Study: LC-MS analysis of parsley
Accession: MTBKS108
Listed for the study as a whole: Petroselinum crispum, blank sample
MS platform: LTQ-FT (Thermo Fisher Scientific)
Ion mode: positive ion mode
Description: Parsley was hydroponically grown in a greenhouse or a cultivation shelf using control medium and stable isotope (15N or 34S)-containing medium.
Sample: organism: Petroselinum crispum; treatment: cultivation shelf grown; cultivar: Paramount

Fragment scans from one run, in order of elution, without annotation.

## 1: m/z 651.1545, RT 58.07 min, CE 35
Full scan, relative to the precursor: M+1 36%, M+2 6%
    (271.0869, 100)
    (403.1565, 2)
    (433.1780, 4)
    (475.2755, 2)
    (501.1051, 2)
    (519.2446, 63)
    (565.1661, 4)
    (607.0127, 1)
    (632.5154, 1)
    (633.4128, 2)

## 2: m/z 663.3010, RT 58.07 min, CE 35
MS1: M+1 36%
    (299.2443, 2)
    (401.2283, 4)
    (433.1481, 2)
    (448.2971, 11)
    (449.2144, 3)
    (474.2808, 7)
    (475.3085, 2)
    (492.1037, 11)
    (493.1677, 2)
    (506.2037, 19)
    (507.2358, 5)
    (571.3566, 2)
    (587.2820, 5)
    (595.2912, 4)
    (603.3009, 4)
    (613.2910, 12)
    (614.3052, 4)
    (627.2446, 8)
    (628.3407, 2)
    (631.3372, 100)
    (632.3686, 29)
    (645.3329, 5)

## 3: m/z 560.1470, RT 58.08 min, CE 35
    (231.1614, 19)
    (255.1635, 20)
    (315.3698, 29)
    (402.3032, 13)
    (406.4525, 13)
    (408.1077, 26)
    (409.2386, 15)
    (439.9506, 21)
    (442.2755, 14)
    (498.2518, 23)
    (499.2100, 25)
    (515.2338, 16)
    (516.4020, 21)
    (522.1874, 11)
    (523.4374, 19)
    (524.2737, 14)
    (525.8141, 13)
    (528.2838, 100)
    (541.1649, 62)
    (541.8964, 93)
    (542.6446, 54)
    (551.1194, 24)

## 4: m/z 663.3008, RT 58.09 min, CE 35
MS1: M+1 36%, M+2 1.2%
    (401.2177, 5)
    (448.2614, 11)
    (449.2350, 5)
    (474.2767, 8)
    (475.3060, 4)
    (492.1465, 10)
    (493.1734, 3)
    (506.2274, 20)
    (507.2846, 8)
    (587.3317, 5)
    (588.4102, 3)
    (595.3262, 4)
    (596.4126, 2)
    (603.2766, 4)
    (613.3332, 13)
    (614.4214, 8)
    (627.2846, 8)
    (628.3090, 5)
    (631.3218, 100)
    (632.3892, 59)
    (645.3195, 4)
    (646.3122, 2)

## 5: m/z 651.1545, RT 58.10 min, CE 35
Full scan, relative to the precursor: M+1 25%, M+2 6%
    (271.0744, 100)
    (403.2061, 3)
    (433.1186, 6)
    (475.1661, 3)
    (501.2153, 2)
    (519.1434, 56)
    (565.2067, 5)
    (633.2351, 2)

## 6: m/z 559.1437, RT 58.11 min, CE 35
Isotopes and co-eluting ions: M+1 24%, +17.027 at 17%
    (350.4125, 29)
    (395.1888, 22)
    (406.0743, 15)
    (446.7708, 17)
    (449.4175, 14)
    (459.3673, 30)
    (463.9861, 18)
    (488.4015, 21)
    (497.5857, 16)
    (500.3325, 44)
    (501.4188, 22)
    (514.1902, 23)
    (515.7408, 36)
    (517.3531, 28)
    (523.3430, 14)
    (527.8231, 79)
    (528.4241, 96)
    (529.4393, 17)
    (533.4710, 26)
    (541.3693, 84)
    (542.3074, 100)
    (545.5247, 16)

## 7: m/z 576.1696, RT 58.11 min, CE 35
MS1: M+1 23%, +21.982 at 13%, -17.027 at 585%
    (255.0927, 5)
    (359.1772, 6)
    (395.0913, 100)
    (401.3608, 3)
    (403.2279, 4)
    (413.2584, 4)
    (423.3793, 6)
    (443.1822, 4)
    (485.4960, 5)
    (521.7073, 7)
    (529.6138, 7)
    (530.4210, 7)
    (531.4841, 6)
    (532.2349, 4)
    (540.2366, 4)
    (544.2784, 15)
    (547.1837, 4)
    (557.2994, 18)
    (558.3392, 26)
    (559.1924, 8)
    (560.3954, 5)
    (566.6142, 4)

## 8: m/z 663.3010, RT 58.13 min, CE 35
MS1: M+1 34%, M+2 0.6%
    (448.1708, 4)
    (449.2355, 10)
    (450.3997, 7)
    (475.3496, 7)
    (476.3242, 4)
    (492.2654, 5)
    (493.1521, 10)
    (494.1818, 4)
    (506.3375, 8)
    (507.2756, 25)
    (508.2805, 10)
    (596.3539, 5)
    (605.3367, 4)
    (614.3588, 12)
    (615.3965, 12)
    (628.3488, 10)
    (629.2855, 5)
    (631.6891, 14)
    (632.3645, 100)
    (633.3574, 82)
    (646.3565, 4)
    (647.3055, 4)

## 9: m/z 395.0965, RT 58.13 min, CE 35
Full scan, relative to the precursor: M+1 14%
    (118.9528, 4)
    (126.9347, 3)
    (146.9780, 100)
    (164.9801, 5)
    (212.9113, 2)
    (231.0215, 14)
    (255.0457, 1)
    (273.1418, 2)
    (291.1078, 12)
    (335.2334, 2)
    (376.4348, 4)
    (377.2759, 17)

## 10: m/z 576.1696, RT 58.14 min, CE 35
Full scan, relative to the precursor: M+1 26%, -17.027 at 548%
    (243.3024, 5)
    (255.1121, 7)
    (315.2477, 8)
    (359.0215, 8)
    (395.2593, 100)
    (405.2757, 5)
    (412.0856, 5)
    (417.0472, 6)
    (442.3693, 5)
    (463.1385, 8)
    (495.1898, 6)
    (512.4962, 5)
    (534.9632, 5)
    (541.5814, 6)
    (543.3526, 10)
    (544.2911, 41)
    (548.3034, 7)
    (553.4398, 5)
    (555.4824, 6)
    (557.3714, 36)
    (558.3530, 56)
    (567.2592, 5)

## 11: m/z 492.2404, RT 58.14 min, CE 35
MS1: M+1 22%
    (149.0463, 13)
    (170.0978, 4)
    (202.1345, 7)
    (217.2570, 4)
    (221.1557, 17)
    (223.1546, 3)
    (255.1826, 6)
    (258.0828, 6)
    (270.0826, 29)
    (271.2493, 6)
    (310.1105, 21)
    (353.1707, 11)
    (367.3054, 4)
    (376.2810, 6)
    (385.1923, 17)
    (387.2734, 10)
    (403.3194, 6)
    (410.3775, 3)
    (418.2803, 4)
    (456.2418, 10)
    (473.6967, 11)
    (474.2990, 100)

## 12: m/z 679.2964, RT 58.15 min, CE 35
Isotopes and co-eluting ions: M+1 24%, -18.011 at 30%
    (252.2404, 12)
    (273.8322, 9)
    (303.0867, 9)
    (337.2557, 10)
    (463.1901, 9)
    (488.2065, 11)
    (514.3922, 9)
    (519.7109, 10)
    (522.3251, 12)
    (548.6808, 13)
    (556.1270, 9)
    (604.7700, 12)
    (619.9271, 21)
    (625.2592, 15)
    (629.3174, 20)
    (631.5256, 8)
    (634.6130, 13)
    (635.4413, 13)
    (643.0436, 11)
    (647.2037, 56)
    (660.5365, 35)
    (661.4142, 100)

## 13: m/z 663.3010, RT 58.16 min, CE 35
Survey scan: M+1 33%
    (448.2152, 5)
    (449.3088, 13)
    (450.3544, 5)
    (475.2502, 8)
    (476.2324, 4)
    (493.0841, 11)
    (494.1298, 4)
    (506.3911, 8)
    (507.2606, 22)
    (508.2554, 12)
    (588.3039, 6)
    (596.2567, 5)
    (597.3440, 4)
    (614.3675, 13)
    (615.2628, 7)
    (628.3246, 9)
    (629.2643, 5)
    (631.7366, 19)
    (632.3690, 100)
    (633.3129, 76)
    (646.2824, 4)
    (647.3439, 5)

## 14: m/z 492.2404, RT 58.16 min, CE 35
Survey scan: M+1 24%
    (149.0928, 15)
    (202.1331, 7)
    (205.1530, 3)
    (217.0695, 4)
    (221.0911, 15)
    (255.2270, 5)
    (270.0973, 28)
    (271.2285, 4)
    (287.0879, 4)
    (310.0978, 19)
    (329.2546, 4)
    (353.1795, 12)
    (367.2982, 3)
    (376.2915, 6)
    (385.2477, 20)
    (387.2994, 10)
    (403.2439, 7)
    (410.4394, 5)
    (418.1866, 5)
    (448.2802, 4)
    (456.1964, 9)
    (474.3156, 100)

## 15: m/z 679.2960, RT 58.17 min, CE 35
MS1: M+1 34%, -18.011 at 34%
    (207.2120, 14)
    (297.0092, 10)
    (452.3563, 12)
    (508.2305, 11)
    (521.9624, 19)
    (530.5118, 18)
    (531.5108, 16)
    (532.7282, 8)
    (548.9436, 7)
    (573.1257, 8)
    (584.2225, 7)
    (585.2467, 7)
    (617.6214, 15)
    (629.2082, 18)
    (634.2631, 9)
    (642.5158, 16)
    (643.1668, 16)
    (647.4121, 37)
    (651.5089, 8)
    (657.5585, 24)
    (660.4401, 64)
    (661.4630, 100)

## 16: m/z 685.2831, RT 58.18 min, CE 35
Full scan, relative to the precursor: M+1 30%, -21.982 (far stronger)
    (609.3808, 1)
    (653.4043, 100)

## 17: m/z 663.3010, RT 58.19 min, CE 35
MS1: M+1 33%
    (402.2770, 3)
    (448.3196, 5)
    (449.3008, 11)
    (450.2898, 5)
    (475.2239, 7)
    (476.2576, 4)
    (492.2402, 4)
    (493.2024, 9)
    (494.2780, 4)
    (506.2235, 6)
    (507.2920, 20)
    (508.3477, 10)
    (588.2673, 5)
    (596.3290, 5)
    (604.3591, 4)
    (614.3298, 12)
    (615.3886, 8)
    (628.3273, 6)
    (629.3198, 7)
    (632.3259, 100)
    (633.3358, 66)
    (646.2379, 4)

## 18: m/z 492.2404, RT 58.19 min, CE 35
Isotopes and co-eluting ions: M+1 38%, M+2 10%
    (149.1510, 14)
    (170.0142, 4)
    (183.0825, 3)
    (191.1623, 3)
    (202.1016, 6)
    (217.1103, 4)
    (221.0710, 13)
    (255.0922, 6)
    (270.0915, 28)
    (271.1946, 4)
    (289.1491, 4)
    (310.1121, 20)
    (329.0505, 5)
    (353.2342, 12)
    (367.1900, 3)
    (376.1978, 7)
    (385.2314, 20)
    (387.2928, 9)
    (403.2215, 7)
    (418.2926, 4)
    (456.4089, 7)
    (474.2718, 100)

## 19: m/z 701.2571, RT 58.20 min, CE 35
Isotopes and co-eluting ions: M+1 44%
    (544.2969, 1)
    (625.4194, 2)
    (641.2017, 2)
    (669.3274, 100)

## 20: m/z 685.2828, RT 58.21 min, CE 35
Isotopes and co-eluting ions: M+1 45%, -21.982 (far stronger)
    (609.5341, 2)
    (653.3725, 100)

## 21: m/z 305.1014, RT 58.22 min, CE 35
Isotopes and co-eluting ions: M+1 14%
    (202.9922, 100)

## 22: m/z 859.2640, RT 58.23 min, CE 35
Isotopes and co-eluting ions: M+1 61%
    (271.0724, 67)
    (272.0627, 2)
    (273.0579, 1)
    (313.2588, 4)
    (349.1678, 2)
    (367.2307, 1)
    (433.1938, 8)
    (475.1290, 4)
    (501.3588, 1)
    (519.1765, 100)
    (520.3068, 4)
    (561.1970, 1)
    (575.2442, 2)
    (593.2996, 1)
    (610.5595, 1)
    (611.3154, 7)
    (727.1351, 2)
    (773.0735, 2)
    (815.5810, 2)
    (840.2621, 4)
    (841.1959, 5)

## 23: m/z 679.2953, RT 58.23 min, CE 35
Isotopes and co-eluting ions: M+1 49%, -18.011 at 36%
    (281.3100, 10)
    (371.1017, 7)
    (428.2277, 7)
    (508.5844, 11)
    (510.3377, 8)
    (512.9904, 9)
    (522.3075, 7)
    (530.2047, 17)
    (531.2879, 11)
    (532.2462, 9)
    (611.4429, 8)
    (628.6494, 11)
    (629.3591, 7)
    (632.2364, 14)
    (635.4775, 8)
    (643.1379, 60)
    (645.4816, 8)
    (647.3064, 65)
    (651.2979, 10)
    (659.2902, 11)
    (660.7222, 75)
    (661.5269, 100)

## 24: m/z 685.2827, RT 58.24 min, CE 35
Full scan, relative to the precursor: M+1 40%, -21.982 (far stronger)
    (470.3476, 1)
    (609.4573, 3)
    (653.3817, 100)
    (667.3514, 1)

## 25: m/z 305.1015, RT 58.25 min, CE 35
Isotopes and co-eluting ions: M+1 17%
    (202.9808, 100)

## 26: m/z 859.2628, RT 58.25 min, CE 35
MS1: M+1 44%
    (271.0602, 68)
    (272.1769, 2)
    (313.0966, 2)
    (349.2296, 2)
    (433.0490, 8)
    (475.2642, 2)
    (501.0529, 2)
    (519.1561, 100)
    (520.2764, 6)
    (593.2609, 3)
    (611.3738, 10)
    (727.2516, 4)
    (773.2725, 1)
    (840.1953, 3)
    (841.3163, 3)

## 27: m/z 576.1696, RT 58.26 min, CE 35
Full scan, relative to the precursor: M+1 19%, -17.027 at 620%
    (255.0377, 4)
    (269.0706, 4)
    (327.3522, 3)
    (359.1192, 5)
    (395.0825, 100)
    (408.4458, 3)
    (411.4024, 5)
    (420.3036, 5)
    (459.2859, 3)
    (467.9594, 3)
    (519.2068, 3)
    (530.1075, 5)
    (531.4100, 10)
    (532.3361, 6)
    (540.2025, 6)
    (543.1293, 3)
    (544.4370, 6)
    (549.5657, 4)
    (554.3268, 3)
    (557.3671, 18)
    (558.3342, 37)
    (567.0375, 11)

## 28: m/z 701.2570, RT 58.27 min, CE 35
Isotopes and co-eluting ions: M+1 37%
    (361.1719, 1)
    (512.3284, 1)
    (544.1360, 2)
    (625.3011, 4)
    (641.2581, 2)
    (669.3163, 100)
    (683.4455, 1)

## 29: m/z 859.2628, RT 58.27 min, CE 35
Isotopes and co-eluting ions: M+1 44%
    (271.0769, 75)
    (272.1821, 10)
    (313.2308, 3)
    (349.2302, 3)
    (433.0081, 11)
    (475.1490, 2)
    (501.2197, 1)
    (519.1337, 100)
    (520.1661, 19)
    (593.2877, 2)
    (611.2532, 8)
    (612.3576, 3)
    (727.1846, 2)
    (728.3326, 1)
    (773.1794, 1)
    (841.4279, 4)
    (842.3958, 2)

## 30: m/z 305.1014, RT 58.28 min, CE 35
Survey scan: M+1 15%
    (203.0076, 100)
